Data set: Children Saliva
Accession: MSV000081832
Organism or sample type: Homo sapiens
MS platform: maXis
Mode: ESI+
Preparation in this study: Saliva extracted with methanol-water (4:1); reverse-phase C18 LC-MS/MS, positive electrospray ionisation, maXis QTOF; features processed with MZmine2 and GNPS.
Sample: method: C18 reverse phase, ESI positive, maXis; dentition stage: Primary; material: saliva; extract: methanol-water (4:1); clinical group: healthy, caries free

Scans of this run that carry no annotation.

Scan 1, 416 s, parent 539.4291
117.090 167
125.093 187
177.110 185
257.093 187
267.162 165
281.213 394
287.029 169
299.122 173
519.155 189
537.375 999

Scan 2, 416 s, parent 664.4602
267.148 149
286.070 165
303.251 151
333.277 330
337.231 169
358.205 268
379.074 151
385.200 999
385.268 161
664.465 524

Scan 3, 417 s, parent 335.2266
77.005 113
78.996 192
149.026 999
150.031 110
167.033 135
173.147 132
217.078 118
256.031 133
333.233 104
333.275 664

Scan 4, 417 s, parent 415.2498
136.082 206
177.003 201
184.072 270
264.270 316
333.274 176
356.281 161
357.205 999
399.273 273
413.236 196
413.314 150

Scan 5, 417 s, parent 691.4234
115.078 144
270.097 120
298.015 141
357.204 999
358.208 323
387.895 131
404.223 128
415.213 463
416.215 128
621.487 132

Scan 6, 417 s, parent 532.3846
117.089 368
118.096 235
175.116 256
175.132 277
177.089 225
207.088 357
365.085 235
491.097 251
530.345 233
532.384 999

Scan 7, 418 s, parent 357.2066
131.083 234
139.145 223
200.024 171
263.217 163
331.308 312
332.301 143
341.250 232
355.280 624
355.328 323
357.208 999

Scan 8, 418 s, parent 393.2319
102.986 276
120.993 201
122.990 73
123.111 65
135.011 999
193.017 191
207.028 282
225.041 219
283.139 109
391.329 95

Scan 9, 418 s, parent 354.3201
97.085 129
100.067 140
149.030 155
185.012 132
296.275 189
313.286 142
331.302 999
331.359 122
349.323 171
354.317 800

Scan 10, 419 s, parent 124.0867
115.965 188
124.088 999

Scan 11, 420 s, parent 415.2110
97.065 224
102.988 224
184.072 603
192.980 172
207.171 165
208.097 199
264.266 320
356.272 156
369.290 161
415.214 999

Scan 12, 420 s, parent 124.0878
79.055 50
97.066 99
115.969 125
124.087 999
